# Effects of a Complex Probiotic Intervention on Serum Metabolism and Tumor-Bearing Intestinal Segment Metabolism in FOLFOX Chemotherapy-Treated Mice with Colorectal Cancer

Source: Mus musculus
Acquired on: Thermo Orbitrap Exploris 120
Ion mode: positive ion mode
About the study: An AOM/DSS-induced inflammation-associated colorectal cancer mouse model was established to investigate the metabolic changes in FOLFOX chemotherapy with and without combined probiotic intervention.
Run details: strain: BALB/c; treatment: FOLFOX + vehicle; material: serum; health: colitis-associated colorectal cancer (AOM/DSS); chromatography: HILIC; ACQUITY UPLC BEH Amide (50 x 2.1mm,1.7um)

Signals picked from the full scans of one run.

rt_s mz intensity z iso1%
175 106.086 2.7e6 1 4
175 396.023 2.7e6 - -
175 395.526 1.8e6 - -
175 469.047 1.1e6 - -
175 270.010 1.0e6 - -
175 398.021 8.3e5 - -
175 383.116 8.2e5 - -
175 582.547 8.0e5 1 49
175 276.101 7.3e5 1 14
175 388.535 7.0e5 2 72
175 457.532 7.0e5 1 29
175 396.524 6.0e5 - -
175 397.021 5.1e5 - -
175 160.037 4.9e5 - -
175 332.518 4.8e5 - -
175 520.039 4.6e5 1 46
175 789.048 4.5e5 - -
175 133.097 4.4e5 - -
175 250.080 4.3e5 - -
175 664.031 4.0e5 - -
175 244.108 3.7e5 - -
175 198.097 3.3e5 - -
175 288.983 3.1e5 - -
175 914.061 3.0e5 - -
175 88.076 2.9e5 - -
175 296.093 2.9e5 - -
175 645.556 2.1e5 - -
175 575.557 2.0e5 - -
175 261.145 1.5e5 - -
175 916.058 1.5e5 - -
175 288.144 1.4e5 - -
175 791.045 1.4e5 - -
175 84.044 1.4e5 - -
175 726.539 1.3e5 - -
175 425.252 1.2e5 - -
175 226.079 9.0e4 - -
175 306.137 7.1e4 - -
176 344.032 1.3e6 - -
176 390.106 1.1e6 - -
176 279.039 8.8e5 1 9
176 328.055 6.3e5 - -
176 524.096 5.1e5 - -
176 453.069 3.4e5 - -
176 263.061 3.4e5 1 23
176 282.013 2.8e5 - -
176 330.010 2.0e5 - -
176 531.027 2.0e5 - -
176 307.026 1.9e5 - -
176 204.087 1.7e5 - -
176 244.079 1.6e5 - -
176 202.108 1.4e5 - -
176 459.103 1.4e5 - -
176 140.068 1.3e5 - -
176 229.080 1.1e5 - -
176 158.996 9.5e4 - -
176 266.173 8.1e4 - -
176 121.051 6.6e4 - -
176 72.081 2.8e6 - -
176 148.097 1.9e6 1 6
176 243.095 1.5e6 - -
176 406.080 1.3e6 - -
176 263.074 7.0e5 - -
176 359.125 4.9e5 1 15
176 302.085 3.9e5 1 28
176 74.024 2.8e5 - -
176 363.090 2.8e5 - -
176 259.069 2.3e5 - -
176 180.049 2.1e5 - -
176 595.126 1.7e5 - -
176 386.124 1.5e5 - -
176 279.048 1.5e5 - -
176 288.087 1.3e5 - -
176 330.098 9.9e4 - -
176 216.030 8.5e4 - -
176 457.162 8.1e4 - -
176 85.076 8.0e4 - -
176 179.118 7.3e4 - -
176 140.118 7.1e4 - -
177 127.098 9.8e5 1 6
177 153.088 4.7e5 - -
177 318.059 3.3e5 - -
177 349.073 1.8e5 - -
177 365.047 1.3e5 - -
177 241.093 1.1e5 - -
177 189.160 8.4e4 - -
177 292.127 7.6e4 - -
177 289.072 7.5e4 - -
177 175.985 5.9e4 - -
177 584.473 5.9e4 - -
178 130.098 7.5e5 - -
178 169.058 5.4e5 - -
178 145.134 3.6e5 - -
178 129.066 3.4e5 - -
178 184.090 3.3e5 - -
178 241.080 3.1e5 - -
178 146.081 3.0e5 - -
178 269.111 2.3e5 - -
178 130.050 2.3e5 - -
178 379.064 1.8e5 - -
178 169.986 1.6e5 - -
178 185.960 1.4e5 - -
178 302.064 1.4e5 - -
178 260.149 1.3e5 - -
178 157.083 1.2e5 - -
178 184.046 1.0e5 - -
178 225.207 9.3e4 - -
178 116.986 9.0e4 - -
178 183.085 7.7e4 - -
178 216.134 7.1e4 - -
178 171.113 6.2e4 - -
178 162.112 7.5e5 - -
178 402.285 6.9e5 - -
178 158.013 6.6e5 - -
178 262.165 5.3e5 - -
178 446.136 3.8e5 - -
178 216.054 3.4e5 - -
178 274.274 3.0e5 1 14
178 200.023 2.7e5 - -
178 356.147 2.6e5 - -
178 99.092 2.5e5 - -
178 196.023 2.4e5 - -
178 147.076 2.0e5 - -
178 234.027 1.9e5 - -
178 200.077 1.7e5 - -
178 497.320 1.5e5 - -
178 142.086 1.4e5 - -
178 141.005 1.1e5 - -
178 180.979 1.1e5 - -
178 309.138 8.9e4 - -
178 228.196 8.9e4 - -
178 80.050 8.6e4 - -
178 166.051 8.2e4 - -
178 760.583 7.9e4 - -
178 614.484 7.2e4 - -
178 182.032 7.2e4 - -
178 331.061 6.5e4 - -
178 759.573 5.9e4 - -
179 293.063 1.2e6 - -
179 375.098 8.3e5 1 11
179 144.102 8.3e5 - -
179 262.038 3.0e5 - -
179 380.256 2.8e5 - -
179 402.098 2.7e5 - -
179 199.059 2.0e5 - -
179 304.061 1.6e5 - -
179 144.138 1.5e5 - -
179 473.136 1.3e5 - -
179 197.140 1.1e5 - -
179 198.124 1.0e5 - -
179 228.098 7.7e4 - -
179 145.109 7.0e4 - -
179 378.240 6.2e4 - -
180 241.155 1.6e6 - -
180 318.191 1.1e6 - -
180 276.180 5.0e5 - -
180 200.068 1.5e5 - -
180 121.105 1.2e5 - -
180 267.110 3.1e6 1 12
180 530.293 1.0e6 - -
180 156.042 8.6e5 - -
180 182.081 6.3e5 - -
180 226.084 5.2e5 - -
180 201.934 3.2e5 - -
180 196.952 2.5e5 - -
181 397.114 2.5e6 1 17
181 279.110 1.7e6 - -
181 495.091 1.3e6 - -
181 294.929 1.1e6 1 10
181 291.975 9.5e5 - -
181 487.929 6.5e5 - -
181 278.952 6.1e5 - -
181 585.908 5.7e5 - -
181 429.887 4.6e5 - -
181 347.941 4.1e5 - -
181 85.029 3.1e5 - -
181 257.993 3.0e5 - -
181 350.896 2.7e5 - -
181 527.866 2.7e5 - -
181 474.764 2.2e5 - -
181 293.973 2.1e5 - -
181 429.086 1.9e5 - -
181 249.964 1.8e5 - -
181 256.982 1.6e5 - -
181 492.881 1.6e5 - -
181 313.900 1.2e5 - -
181 165.930 1.1e5 - -
181 547.361 8.7e4 - -
182 568.783 3.2e6 1 10
182 764.737 2.3e6 - -
182 486.838 2.1e6 - -
182 641.149 1.8e6 - -
182 389.952 1.6e6 1 8
182 316.920 1.4e6 1 8
182 584.815 1.4e6 - -
182 428.796 1.4e6 - -
182 726.804 1.3e6 - -
182 392.906 1.2e6 1 10
182 628.801 1.1e6 1 29
182 864.708 1.0e6 - -
182 532.846 9.3e5 - -
182 488.836 9.3e5 - -
182 962.679 7.9e5 - -
182 472.785 7.8e5 - -
182 512.874 7.6e5 - -
182 593.070 7.4e5 - -
182 139.915 6.8e5 - -
182 526.773 6.8e5 - -
182 630.783 6.8e5 - -
182 166.951 6.4e5 - -
182 804.673 6.0e5 - -
182 768.703 5.8e5 - -
182 530.825 5.3e5 1 44
182 376.929 4.9e5 1 17
182 490.884 4.7e5 - -
182 570.761 4.5e5 - -
182 610.852 4.1e5 - -
182 474.803 3.9e5 - -
182 632.787 3.5e5 - -
182 454.832 3.2e5 - -
182 552.809 2.9e5 - -
182 112.896 2.8e5 - -
182 274.910 2.7e5 - -
182 588.860 2.6e5 - -
182 374.809 2.5e5 - -
182 416.895 2.4e5 - -
182 532.803 2.3e5 - -
182 514.872 2.3e5 - -
182 489.928 2.2e5 - -
182 335.868 2.1e5 - -
182 906.617 2.1e5 - -
182 376.825 2.1e5 - -
182 433.846 2.0e5 - -
182 634.764 1.9e5 - -
182 473.782 1.8e5 - -
182 362.905 1.7e5 - -
182 208.014 1.7e5 - -
182 182.058 1.7e5 - -
182 572.783 1.7e5 - -
182 572.740 1.6e5 - -
182 77.927 1.5e5 - -
182 122.924 1.4e5 - -
182 324.082 1.4e5 - -
182 456.831 1.2e5 - -
182 411.877 1.2e5 - -
182 168.949 1.1e5 - -
182 299.910 1.1e5 - -
182 375.804 1.1e5 - -
182 724.802 2.5e6 - -
182 395.098 2.2e6 1 14
182 96.928 2.2e6 - -
182 289.959 2.1e6 - -
182 583.891 2.1e6 - -
182 485.913 1.9e6 - -
182 681.867 1.7e6 - -
182 330.819 1.5e6 - -
182 192.907 1.4e6 - -
182 336.890 1.2e6 - -
182 862.715 1.2e6 - -
182 218.943 1.0e6 - -
182 205.998 9.6e5 - -
182 493.075 9.2e5 - -
182 130.086 9.2e5 - -
182 180.872 9.0e5 - -
182 427.871 8.7e5 - -
182 608.719 8.2e5 - -
182 345.926 8.0e5 - -
182 414.897 7.6e5 - -
182 591.052 7.2e5 - -
182 624.750 7.2e5 - -
182 586.813 7.1e5 - -
182 668.739 6.8e5 1 33
182 525.849 6.1e5 - -
182 721.803 5.8e5 - -
182 238.913 5.7e5 - -
182 706.695 5.7e5 - -
182 510.741 5.4e5 - -
182 610.719 5.3e5 - -
182 689.029 4.9e5 - -
182 274.852 4.4e5 - -
182 300.121 4.3e5 - -
182 434.867 4.2e5 - -
182 140.936 3.9e5 - -
182 474.784 3.8e5 - -
182 808.643 3.8e5 - -
182 630.808 3.8e5 - -
182 541.880 3.7e5 - -
182 429.870 3.2e5 - -
182 318.878 3.1e5 - -
182 194.905 3.0e5 - -
182 388.861 3.0e5 - -
182 722.728 3.0e5 - -
182 237.892 2.9e5 - -
182 572.762 2.7e5 - -
182 650.787 2.6e5 - -
182 398.098 2.6e5 - -
182 225.970 2.5e5 - -
182 807.650 2.4e5 - -
182 512.740 2.3e5 - -
182 443.903 2.2e5 - -
182 334.872 2.1e5 - -
182 347.924 2.0e5 - -
182 490.834 2.0e5 - -
182 566.708 1.8e5 - -
182 474.906 1.8e5 - -
182 572.883 1.7e5 - -
182 220.941 1.5e5 - -
182 312.902 1.4e5 - -
182 294.879 1.4e5 - -
182 686.834 1.4e5 - -
182 276.850 1.3e5 - -
182 483.838 1.3e5 - -
182 432.792 1.2e5 - -
182 612.814 1.1e5 - -
182 221.957 1.1e5 - -
182 611.695 1.0e5 - -
183 84.911 1.2e6 - -
183 412.764 1.1e6 - -
183 766.720 7.0e5 - -
183 291.958 4.7e5 - -
183 86.909 4.5e5 - -
183 414.763 4.5e5 - -
183 247.949 3.6e5 - -
183 632.762 3.4e5 - -
183 356.855 2.8e5 - -
183 394.103 2.5e5 - -
183 670.719 2.4e5 - -
183 385.861 2.4e5 - -
183 216.977 1.7e5 - -
183 672.698 1.5e5 - -
183 550.676 1.4e5 - -
183 280.949 1.4e5 - -
183 634.741 1.3e5 - -
183 512.720 1.2e5 - -
183 94.934 1.1e5 - -
183 318.783 9.3e4 - -
183 293.858 7.9e4 - -
183 178.863 7.8e4 - -
183 98.926 7.7e4 - -
184 176.008 1.6e5 - -
184 396.790 1.5e5 - -
184 468.731 1.3e5 - -
184 467.807 1.3e5 - -
184 276.832 1.2e5 - -
184 94.926 8.5e4 - -
184 314.787 1.8e6 - -
184 160.901 8.0e5 - -
184 232.842 7.6e5 - -
184 370.754 7.3e5 - -
184 316.785 6.6e5 - -
184 372.752 3.2e5 - -
184 414.744 2.4e5 - -
184 234.840 2.3e5 - -
184 514.699 2.2e5 - -
184 452.700 2.1e5 - -
184 415.739 1.8e5 - -
184 576.698 1.7e5 - -
184 638.700 1.6e5 - -
184 162.900 1.4e5 - -
184 476.744 1.3e5 - -
184 195.881 1.3e5 - -
184 416.742 1.3e5 - -
184 516.698 1.2e5 - -
184 578.698 1.1e5 - -
184 640.698 9.7e4 - -
184 333.793 9.5e4 - -
184 678.653 9.2e4 - -
184 144.138 8.4e4 - -
184 432.841 8.1e4 - -
184 184.133 7.9e4 - -
184 300.811 7.7e4 - -
184 334.864 6.8e4 - -
185 102.091 9.5e5 - -
185 70.065 9.3e5 - -
185 298.814 2.6e5 - -
185 354.780 1.5e5 - -
185 145.108 1.2e5 - -
185 216.868 1.1e5 - -
185 119.118 8.7e4 - -
185 277.105 8.7e4 - -
185 138.074 7.4e4 - -
185 321.131 6.9e4 - -
185 417.737 6.8e4 - -
185 233.079 6.1e4 - -
186 227.043 1.2e6 - -
186 174.124 1.2e6 1 7
186 189.087 7.1e5 - -
186 241.155 4.3e5 1 13
186 293.113 3.5e5 - -
186 373.133 2.4e5 - -
186 130.050 1.6e5 - -
186 102.037 1.6e5 - -
186 123.055 1.3e5 - -
186 84.044 8.9e4 - -
186 87.067 7.2e4 - -
186 193.962 7.1e4 - -
186 73.084 5.9e4 - -
187 141.066 2.1e6 1 7
187 174.113 6.7e5 - -
187 229.155 5.4e5 1 11
187 98.071 2.2e5 - -
